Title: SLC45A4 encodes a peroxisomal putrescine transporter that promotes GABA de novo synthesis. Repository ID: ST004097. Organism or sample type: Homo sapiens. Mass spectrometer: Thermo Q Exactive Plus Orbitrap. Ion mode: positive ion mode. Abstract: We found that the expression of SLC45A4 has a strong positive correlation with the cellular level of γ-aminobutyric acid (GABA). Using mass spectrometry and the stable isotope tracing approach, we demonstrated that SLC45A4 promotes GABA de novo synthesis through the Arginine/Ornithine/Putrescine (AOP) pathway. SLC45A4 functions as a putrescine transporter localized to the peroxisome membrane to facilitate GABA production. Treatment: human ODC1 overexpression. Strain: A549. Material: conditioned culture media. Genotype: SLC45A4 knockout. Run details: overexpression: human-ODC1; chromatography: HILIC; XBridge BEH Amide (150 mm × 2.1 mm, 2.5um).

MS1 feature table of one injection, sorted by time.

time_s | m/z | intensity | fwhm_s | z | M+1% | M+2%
347 | 214.925 | 7.7e4 | 11 | - | - | -
347 | 574.911 | 7.3e4 | 7 | - | - | -
347 | 158.040 | 5.4e4 | 10 | - | - | -
347 | 550.912 | 5.0e4 | 2 | - | - | -
347 | 615.941 | 4.1e4 | 5 | - | - | -
347 | 256.982 | 4.0e4 | 7 | - | - | -
348 | 177.135 | 2.1e5 | 13 | - | - | -
348 | 213.942 | 2.0e5 | 13 | - | - | -
348 | 81.988 | 5.8e4 | 12 | - | - | -
348 | 247.058 | 1.5e5 | 15 | - | - | -
349 | 198.018 | 4.1e4 | 9 | - | - | -
349 | 316.995 | 4.3e4 | 8 | - | - | -
349 | 215.223 | 4.7e4 | 25 | - | - | -
349 | 278.956 | 4.3e4 | 2 | - | - | -
350 | 319.115 | 5.4e4 | 14 | - | - | -
350 | 457.272 | 4.4e4 | 9 | - | - | -
350 | 201.073 | 4.1e4 | 4 | - | - | -
351 | 193.996 | 5.1e4 | 10 | - | - | -
351 | 337.000 | 4.4e4 | 4 | - | - | -
351 | 205.047 | 4.3e4 | 10 | - | - | -
351 | 196.023 | 1.1e5 | 6 | - | - | -
351 | 126.991 | 8.6e4 | 11 | - | - | -
351 | 240.180 | 4.8e4 | 4 | - | - | -
351 | 236.018 | 4.4e4 | 6 | - | - | -
351 | 415.969 | 4.1e4 | 3 | - | - | -
351 | 193.012 | 1.1e5 | 15 | - | - | -
351 | 221.007 | 8.3e4 | 11 | - | - | -
351 | 553.913 | 5.9e4 | 14 | - | - | -
351 | 375.030 | 5.3e4 | 5 | - | - | -
352 | 273.073 | 2.4e5 | 8 | - | - | -
352 | 375.098 | 6.0e4 | 7 | - | - | -
352 | 226.017 | 4.8e4 | 4 | - | - | -
352 | 117.067 | 4.4e4 | 6 | - | - | -
352 | 238.180 | 4.0e4 | 5 | - | - | -
352 | 591.072 | 1.7e5 | 3 | - | - | -
352 | 152.203 | 1.4e5 | 27 | - | - | -
352 | 348.157 | 9.3e4 | 8 | - | - | -
352 | 206.129 | 6.5e4 | 14 | - | - | -
352 | 242.029 | 5.9e4 | 7 | - | - | -
352 | 593.070 | 5.5e4 | 2 | - | - | -
352 | 174.113 | 4.8e4 | 6 | - | - | -
352 | 216.028 | 4.6e4 | 31 | - | - | -
352 | 201.026 | 4.5e4 | 9 | - | - | -
352 | 252.171 | 1.1e5 | 21 | - | - | -
352 | 161.165 | 4.5e4 | 32 | - | - | -
353 | 575.098 | 1.6e5 | 4 | - | - | -
353 | 203.032 | 9.4e4 | 7 | - | - | -
353 | 188.128 | 5.9e4 | 13 | - | - | -
353 | 245.100 | 5.1e4 | 7 | - | - | -
353 | 210.097 | 4.6e4 | 2 | - | - | -
353 | 117.030 | 4.6e4 | 46 | - | - | -
353 | 559.124 | 9.6e4 | 7 | - | - | -
353 | 96.056 | 5.3e4 | 42 | - | - | -
353 | 553.117 | 2.1e5 | 5 | 1 | 22 | 26
353 | 197.121 | 6.9e4 | 246 | - | - | -
353 | 121.040 | 5.7e4 | 48 | - | - | -
353 | 322.212 | 4.7e4 | 3 | - | - | -
353 | 185.165 | 4.5e4 | 12 | - | - | -
353 | 113.035 | 4.5e4 | 6 | - | - | -
354 | 237.091 | 1.4e5 | 8 | - | - | -
354 | 269.018 | 1.1e5 | 13 | - | - | -
354 | 606.369 | 6.0e4 | 10 | - | - | -
354 | 256.133 | 6.0e4 | 6 | - | - | -
354 | 343.115 | 5.2e4 | 4 | - | - | -
354 | 103.131 | 4.9e4 | 47 | - | - | -
354 | 537.143 | 2.8e5 | 6 | 1 | 21 | 15
354 | 302.101 | 6.8e4 | 19 | - | - | -
354 | 813.195 | 6.7e4 | 4 | - | - | -
354 | 332.982 | 6.5e4 | 8 | - | - | -
354 | 146.118 | 5.6e4 | 49 | - | - | -
354 | 242.053 | 4.7e4 | 3 | - | - | -
354 | 153.102 | 4.4e4 | 3 | - | - | -
354 | 340.165 | 4.3e4 | 5 | - | - | -
354 | 462.117 | 2.1e5 | 7 | - | - | -
354 | 113.108 | 1.1e5 | 52 | - | - | -
354 | 791.212 | 7.5e4 | 4 | - | - | -
354 | 226.165 | 5.7e4 | 12 | - | - | -
354 | 351.212 | 5.4e4 | 11 | - | - | -
354 | 310.222 | 4.6e4 | 8 | - | - | -
355 | 715.303 | 2.4e5 | 5 | 1 | 34 | -
355 | 265.177 | 1.5e5 | 39 | - | - | -
355 | 588.959 | 1.4e5 | 17 | - | - | -
355 | 775.241 | 1.3e5 | 5 | - | - | -
355 | 141.113 | 9.5e4 | 34 | - | - | -
355 | 335.181 | 7.2e4 | 12 | - | - | -
355 | 311.205 | 6.0e4 | 11 | - | - | -
355 | 480.204 | 5.9e4 | 4 | - | - | -
355 | 557.915 | 5.1e4 | 4 | - | - | -
355 | 548.364 | 5.0e4 | 6 | - | - | -
355 | 304.284 | 4.6e4 | 9 | - | - | -
355 | 205.143 | 4.4e4 | 20 | - | - | -
355 | 157.083 | 4.4e4 | 2 | - | - | -
355 | 281.055 | 2.5e5 | 6 | - | - | -
355 | 181.015 | 6.8e4 | 17 | - | - | -
355 | 130.061 | 5.7e4 | 8 | - | - | -
355 | 263.160 | 1.3e5 | 12 | - | - | -
355 | 270.155 | 1.3e5 | 13 | - | - | -
355 | 112.112 | 1.1e5 | 29 | - | - | -
355 | 496.178 | 1.0e5 | 3 | 2 | 56 | -
355 | 615.227 | 6.0e4 | 3 | - | - | -
355 | 376.987 | 5.2e4 | 7 | - | - | -
355 | 216.028 | 5.1e4 | 2 | - | - | -
355 | 975.382 | 5.0e4 | 2 | - | - | -
355 | 160.097 | 4.8e4 | 11 | - | - | -
356 | 139.988 | 2.1e5 | 47 | - | - | -
356 | 350.148 | 1.0e5 | 6 | - | - | -
356 | 327.133 | 9.7e4 | 5 | - | - | -
356 | 595.933 | 8.0e4 | 12 | - | - | -
356 | 573.911 | 7.9e4 | 10 | - | - | -
356 | 270.148 | 7.8e4 | 6 | - | - | -
356 | 396.166 | 7.8e4 | 6 | - | - | -
356 | 402.233 | 6.3e4 | 12 | - | - | -
356 | 99.091 | 6.1e4 | 7 | - | - | -
356 | 530.116 | 5.7e4 | 4 | - | - | -
356 | 117.066 | 5.5e4 | 3 | - | - | -
356 | 520.333 | 5.4e4 | 14 | - | - | -
356 | 155.076 | 5.3e4 | 7 | - | - | -
356 | 146.980 | 4.9e4 | 8 | - | - | -
356 | 578.905 | 2.4e5 | 17 | - | - | -
356 | 535.120 | 2.0e5 | 5 | - | - | -
356 | 129.102 | 1.8e5 | 23 | - | - | -
356 | 521.169 | 1.3e5 | 8 | - | - | -
356 | 284.163 | 1.1e5 | 6 | - | - | -
356 | 490.270 | 1.0e5 | 7 | - | - | -
356 | 556.909 | 8.8e4 | 12 | - | - | -
356 | 234.170 | 7.9e4 | 14 | - | - | -
356 | 162.112 | 7.7e4 | 8 | - | - | -
356 | 562.343 | 7.5e4 | 8 | - | - | -
356 | 256.014 | 6.8e4 | 15 | - | - | -
356 | 224.149 | 5.3e4 | 17 | - | - | -
356 | 313.154 | 5.0e4 | 5 | - | - | -
356 | 210.097 | 4.3e4 | 2 | - | - | -
356 | 382.139 | 1.3e5 | 5 | - | - | -
356 | 198.097 | 1.2e5 | 12 | - | - | -
356 | 275.047 | 1.2e5 | 7 | - | - | -
356 | 392.171 | 1.0e5 | 6 | - | - | -
356 | 240.027 | 9.5e4 | 12 | - | - | -
356 | 226.129 | 9.2e4 | 11 | - | - | -
356 | 98.072 | 8.4e4 | 52 | - | - | -
356 | 416.249 | 7.6e4 | 13 | - | - | -
356 | 759.266 | 7.2e4 | 5 | - | - | -
356 | 207.159 | 5.6e4 | 8 | - | - | -
356 | 180.095 | 5.5e4 | 7 | - | - | -
356 | 504.337 | 5.4e4 | 15 | - | - | -
356 | 227.139 | 5.4e4 | 11 | - | - | -
356 | 518.316 | 5.2e4 | 6 | - | - | -
356 | 180.102 | 5.1e4 | 9 | - | - | -
356 | 465.111 | 5.0e4 | 5 | - | - | -
356 | 345.231 | 5.0e4 | 9 | - | - | -
356 | 282.118 | 4.3e4 | 15 | - | - | -
356 | 336.052 | 1.2e5 | 8 | - | - | -
356 | 253.128 | 8.1e4 | 11 | - | - | -
356 | 169.126 | 5.9e4 | 243 | - | - | -
356 | 158.096 | 5.4e4 | 8 | - | - | -
356 | 367.176 | 4.2e4 | 4 | - | - | -
357 | 318.079 | 2.4e5 | 10 | - | - | -
357 | 202.994 | 2.2e5 | 44 | - | - | -
357 | 538.881 | 1.2e5 | 12 | - | - | -
357 | 90.055 | 8.6e4 | 8 | - | - | -
357 | 739.282 | 7.6e4 | 5 | - | - | -
357 | 457.116 | 6.3e4 | 3 | - | - | -
357 | 209.138 | 5.3e4 | 9 | - | - | -
357 | 416.285 | 5.0e4 | 4 | - | - | -
357 | 296.100 | 4.5e4 | 6 | - | - | -
357 | 619.881 | 4.2e4 | 3 | - | - | -
357 | 114.103 | 2.9e5 | 49 | - | - | -
357 | 295.025 | 1.6e5 | 7 | - | - | -
357 | 224.128 | 1.4e5 | 46 | - | - | -
357 | 348.111 | 8.3e4 | 7 | - | - | -
357 | 570.940 | 8.1e4 | 17 | - | - | -
357 | 327.153 | 7.3e4 | 7 | - | - | -
357 | 579.908 | 6.8e4 | 17 | - | - | -
357 | 179.064 | 6.5e4 | 8 | - | - | -
357 | 325.197 | 5.6e4 | 11 | - | - | -
357 | 338.048 | 5.5e4 | 8 | - | - | -
357 | 441.151 | 5.0e4 | 4 | - | - | -
357 | 105.034 | 5.0e4 | 7 | - | - | -
357 | 305.158 | 4.6e4 | 2 | - | - | -
357 | 337.074 | 4.4e4 | 3 | - | - | -
357 | 137.071 | 4.3e4 | 4 | - | - | -
357 | 176.997 | 1.9e5 | 41 | - | - | -
357 | 157.974 | 1.8e5 | 44 | - | - | -
357 | 258.065 | 1.3e5 | 8 | - | - | -
357 | 298.186 | 8.9e4 | 14 | - | - | -
357 | 127.087 | 8.9e4 | 17 | - | - | -
357 | 281.171 | 7.7e4 | 12 | - | - | -
357 | 297.020 | 7.1e4 | 7 | - | - | -
357 | 75.100 | 7.1e4 | 43 | - | - | -
357 | 538.118 | 6.2e4 | 4 | - | - | -
357 | 474.291 | 4.8e4 | 8 | - | - | -
357 | 178.072 | 4.3e4 | 3 | - | - | -
358 | 158.118 | 5.6e4 | 9 | - | - | -
358 | 181.139 | 5.5e4 | 12 | - | - | -
358 | 182.081 | 5.5e4 | 8 | - | - | -
358 | 166.098 | 4.2e4 | 3 | - | - | -
358 | 208.118 | 4.2e4 | 4 | - | - | -
358 | 87.067 | 4.2e4 | 6 | - | - | -
358 | 160.181 | 9.0e4 | 26 | - | - | -
358 | 141.102 | 4.9e4 | 2 | - | - | -
358 | 446.143 | 2.1e5 | 6 | - | - | -
358 | 141.041 | 9.6e4 | 11 | - | - | -
358 | 535.883 | 9.4e4 | 22 | - | - | -
358 | 358.207 | 8.8e4 | 12 | - | - | -
358 | 159.970 | 7.5e4 | 15 | - | - | -
358 | 116.107 | 7.4e4 | 18 | - | - | -
358 | 222.113 | 6.3e4 | 15 | - | - | -
358 | 235.118 | 5.9e4 | 10 | - | - | -
358 | 183.051 | 5.7e4 | 7 | - | - | -
358 | 385.090 | 5.3e4 | 5 | - | - | -
358 | 224.186 | 4.9e4 | 8 | - | - | -
358 | 296.171 | 4.9e4 | 5 | - | - | -
358 | 159.113 | 4.6e4 | 6 | - | - | -
358 | 228.196 | 4.3e4 | 5 | - | - | -
359 | 259.072 | 6.7e4 | 5 | - | - | -
359 | 141.066 | 6.5e4 | 17 | - | - | -
359 | 257.179 | 6.5e4 | 10 | - | - | -
359 | 116.046 | 5.3e4 | 4 | - | - | -
359 | 182.102 | 4.8e4 | 8 | - | - | -
359 | 242.053 | 4.7e4 | 5 | - | - | -
359 | 183.061 | 4.7e4 | 4 | - | - | -
359 | 227.992 | 4.5e4 | 4 | - | - | -
359 | 230.079 | 1.4e5 | 13 | - | - | -
359 | 204.994 | 7.4e4 | 44 | - | - | -
359 | 326.253 | 6.8e4 | 15 | - | - | -
359 | 157.170 | 6.8e4 | 47 | - | - | -
359 | 113.046 | 5.9e4 | 9 | - | - | -
359 | 143.056 | 5.8e4 | 10 | - | - | -
359 | 459.102 | 5.6e4 | 6 | - | - | -
359 | 145.097 | 5.4e4 | 14 | - | - | -
359 | 170.137 | 5.4e4 | 7 | - | - | -
359 | 216.028 | 5.3e4 | 4 | - | - | -
359 | 158.067 | 5.3e4 | 6 | - | - | -
359 | 204.052 | 5.2e4 | 14 | - | - | -
359 | 162.076 | 5.1e4 | 5 | - | - | -
359 | 227.089 | 4.7e4 | 3 | - | - | -
359 | 237.144 | 4.7e4 | 5 | - | - | -
359 | 263.061 | 1.4e5 | 10 | - | - | -
359 | 314.181 | 1.4e5 | 11 | - | - | -
359 | 320.065 | 1.1e5 | 10 | - | - | -
359 | 141.983 | 8.4e4 | 45 | - | - | -
359 | 180.087 | 8.2e4 | 15 | - | - | -
359 | 339.059 | 7.3e4 | 11 | - | - | -
359 | 301.205 | 6.9e4 | 12 | - | - | -
359 | 178.107 | 6.2e4 | 56 | - | - | -
359 | 100.051 | 6.0e4 | 21 | - | - | -
359 | 103.087 | 5.9e4 | 7 | - | - | -
359 | 407.075 | 5.7e4 | 2 | - | - | -
359 | 223.154 | 5.5e4 | 7 | - | - | -
359 | 202.144 | 5.3e4 | 4 | - | - | -
359 | 123.085 | 5.1e4 | 6 | - | - | -
359 | 240.152 | 4.9e4 | 5 | - | - | -
359 | 140.057 | 4.6e4 | 6 | - | - | -
359 | 182.139 | 4.5e4 | 3 | - | - | -
359 | 272.170 | 4.4e4 | 7 | - | - | -
359 | 238.165 | 4.1e4 | 14 | - | - | -
360 | 279.039 | 3.0e5 | 11 | - | - | -
360 | 139.061 | 1.9e5 | 18 | - | - | -
360 | 195.113 | 6.5e4 | 13 | - | - | -
360 | 147.169 | 4.6e4 | 9 | - | - | -
360 | 221.140 | 1.5e5 | 16 | - | - | -
360 | 144.040 | 1.5e5 | 9 | - | - | -
360 | 209.102 | 1.3e5 | 11 | - | - | -
360 | 248.170 | 1.1e5 | 52 | - | - | -
360 | 192.123 | 5.4e4 | 18 | - | - | -
360 | 168.102 | 5.4e4 | 5 | - | - | -
360 | 460.311 | 4.9e4 | 12 | - | - | -
360 | 317.007 | 4.8e4 | 2 | - | - | -
360 | 282.191 | 4.7e4 | 4 | - | - | -
360 | 267.144 | 4.4e4 | 6 | - | - | -
360 | 592.390 | 4.3e4 | 6 | - | - | -
360 | 185.165 | 4.2e4 | 2 | - | - | -
360 | 120.056 | 4.1e4 | 6 | - | - | -
360 | 178.881 | 5.6e4 | 6 | - | - | -
360 | 240.180 | 4.9e4 | 7 | - | - | -
361 | 197.968 | 7.4e4 | 5 | - | - | -
361 | 174.112 | 4.4e4 | 5 | - | - | -
361 | 201.026 | 4.3e4 | 3 | - | - | -
361 | 111.017 | 9.9e4 | 5 | - | - | -
361 | 187.058 | 9.6e4 | 8 | - | - | -
361 | 253.044 | 8.8e4 | 4 | - | - | -
361 | 89.116 | 6.6e4 | 45 | - | - | -
361 | 249.049 | 4.5e4 | 3 | - | - | -
361 | 177.112 | 4.3e4 | 4 | - | - | -
361 | 166.098 | 4.0e4 | 4 | - | - | -
361 | 180.049 | 9.1e4 | 3 | - | - | -
361 | 543.151 | 6.2e4 | 1 | - | - | -
361 | 149.956 | 4.3e4 | 2 | - | - | -
362 | 257.100 | 2.4e5 | 5 | - | - | -
362 | 205.033 | 1.1e5 | 3 | - | - | -
362 | 182.978 | 7.5e4 | 2 | - | - | -
362 | 220.044 | 6.8e4 | 4 | - | - | -
362 | 178.022 | 6.7e4 | 3 | - | - | -
362 | 205.068 | 6.0e4 | 6 | - | - | -
362 | 422.988 | 4.9e4 | 1 | - | - | -
362 | 231.084 | 2.0e5 | 4 | - | - | -
362 | 177.038 | 9.8e4 | 5 | - | - | -
362 | 301.021 | 5.1e4 | 4 | - | - | -
362 | 119.086 | 4.6e4 | 4 | - | - | -
362 | 275.110 | 1.5e5 | 4 | - | - | -
362 | 323.062 | 8.3e4 | 4 | - | - | -
362 | 389.034 | 6.1e4 | 3 | - | - | -
362 | 161.165 | 4.4e4 | 9 | - | - | -
363 | 129.139 | 1.6e5 | 27 | - | - | -
363 | 155.964 | 1.6e5 | 8 | - | - | -
363 | 241.973 | 1.3e5 | 3 | - | - | -
363 | 319.136 | 1.2e5 | 4 | - | - | -
363 | 224.881 | 6.4e4 | 2 | - | - | -
363 | 239.947 | 5.5e4 | 2 | - | - | -
363 | 100.087 | 4.7e4 | 6 | - | - | -
364 | 318.900 | 2.4e5 | 3 | - | - | -
364 | 274.910 | 2.4e5 | 3 | - | - | -
364 | 380.900 | 1.8e5 | 3 | - | - | -
364 | 198.951 | 9.6e4 | 3 | - | - | -
364 | 252.928 | 9.3e4 | 2 | - | - | -
364 | 212.936 | 7.2e4 | 2 | - | - | -
364 | 377.178 | 4.1e4 | 1 | - | - | -
364 | 218.108 | 1.8e5 | 8 | - | - | -
364 | 156.088 | 1.5e5 | 12 | - | - | -
364 | 139.011 | 1.5e5 | 2 | - | - | -
364 | 233.099 | 1.5e5 | 6 | - | - | -
364 | 462.904 | 1.3e5 | 3 | - | - | -
364 | 206.027 | 1.1e5 | 4 | - | - | -
364 | 524.903 | 9.0e4 | 3 | - | - | -
364 | 358.918 | 8.8e4 | 2 | - | - | -
364 | 422.885 | 8.2e4 | 2 | - | - | -
364 | 340.882 | 7.8e4 | 2 | - | - | -
364 | 402.882 | 7.6e4 | 2 | - | - | -
364 | 464.883 | 6.5e4 | 1 | - | - | -
364 | 227.187 | 5.6e4 | 6 | - | - | -
364 | 399.178 | 3.0e5 | 2 | - | - | -
364 | 176.054 | 2.8e5 | 2 | - | - | -
364 | 364.952 | 2.3e5 | 6 | - | - | -
364 | 522.924 | 1.8e5 | 4 | - | - | -
364 | 366.139 | 1.7e5 | 5 | - | - | -
364 | 419.970 | 1.6e5 | 8 | - | - | -
364 | 241.116 | 1.2e5 | 4 | - | - | -
364 | 228.121 | 8.5e4 | 2 | - | - | -
364 | 216.129 | 8.5e4 | 3 | - | - | -
364 | 546.886 | 8.1e4 | 2 | - | - | -
364 | 356.913 | 7.4e4 | 4 | - | - | -
364 | 316.935 | 7.3e4 | 2 | - | - | -
364 | 243.120 | 6.4e4 | 2 | - | - | -
364 | 484.885 | 5.9e4 | 2 | - | - | -
365 | 187.074 | 2.9e5 | 4 | - | - | -
365 | 186.913 | 2.7e5 | 2 | - | - | -
365 | 269.136 | 2.1e5 | 3 | - | - | -
365 | 242.962 | 1.6e5 | 3 | - | - | -
365 | 302.974 | 1.4e5 | 4 | - | - | -
365 | 400.903 | 1.4e5 | 2 | - | - | -
365 | 708.911 | 1.3e5 | 3 | - | - | -
365 | 286.126 | 1.3e5 | 3 | - | - | -
365 | 482.906 | 1.3e5 | 3 | - | - | -
365 | 331.209 | 1.2e5 | 6 | - | - | -
365 | 245.136 | 9.3e4 | 3 | - | - | -
365 | 628.887 | 8.6e4 | 2 | - | - | -
365 | 271.115 | 8.5e4 | 2 | - | - | -
365 | 289.162 | 8.2e4 | 3 | - | - | -
365 | 365.073 | 2.9e5 | 6 | - | - | -
365 | 247.004 | 2.6e5 | 8 | - | - | -
365 | 393.297 | 2.3e5 | 6 | - | - | -
365 | 626.909 | 1.9e5 | 3 | - | - | -
365 | 189.073 | 1.3e5 | 5 | - | - | -
365 | 361.234 | 1.2e5 | 4 | - | - | -
365 | 338.108 | 1.2e5 | 3 | - | - | -
365 | 438.942 | 1.2e5 | 4 | - | - | -
365 | 532.952 | 1.2e5 | 2 | - | - | -
365 | 544.906 | 1.1e5 | 2 | - | - | -
365 | 259.115 | 1.0e5 | 3 | - | - | -
365 | 155.056 | 9.2e4 | 2 | - | - | -
365 | 239.127 | 8.4e4 | 3 | - | - | -
365 | 389.230 | 8.3e4 | 3 | - | - | -
365 | 304.008 | 8.1e4 | 2 | - | - | -
365 | 262.113 | 7.4e4 | 3 | - | - | -
365 | 377.946 | 7.0e4 | 1 | - | - | -
365 | 349.183 | 2.8e5 | 19 | - | - | -
365 | 329.007 | 2.3e5 | 19 | - | - | -
365 | 172.058 | 1.4e5 | 7 | - | - | -
365 | 242.100 | 1.3e5 | 3 | - | - | -
365 | 262.134 | 1.3e5 | 3 | - | - | -
365 | 157.083 | 1.1e5 | 5 | - | - | -
365 | 438.916 | 1.1e5 | 4 | - | - | -
365 | 197.090 | 9.2e4 | 3 | - | - | -
365 | 123.003 | 8.0e4 | 2 | - | - | -
365 | 466.980 | 6.0e4 | 2 | - | - | -
366 | 599.854 | 1.9e5 | 5 | - | - | -
366 | 308.933 | 1.3e5 | 5 | - | - | -
366 | 633.941 | 1.2e5 | 2 | - | - | -
366 | 225.205 | 1.1e5 | 2 | - | - | -
366 | 148.023 | 1.1e5 | 4 | - | - | -
366 | 242.175 | 1.1e5 | 2 | - | - | -
366 | 446.956 | 9.5e4 | 4 | - | - | -
366 | 730.895 | 9.1e4 | 2 | - | - | -
366 | 162.951 | 9.0e4 | 2 | - | - | -
366 | 504.950 | 7.7e4 | 3 | - | - | -
366 | 444.960 | 2.7e5 | 7 | - | - | -
366 | 215.985 | 2.4e5 | 5 | - | - | -
366 | 551.937 | 2.0e5 | 4 | - | - | -
366 | 447.076 | 1.9e5 | 3 | - | - | -
366 | 82.027 | 1.8e5 | 16 | - | - | -
366 | 321.950 | 1.5e5 | 7 | - | - | -
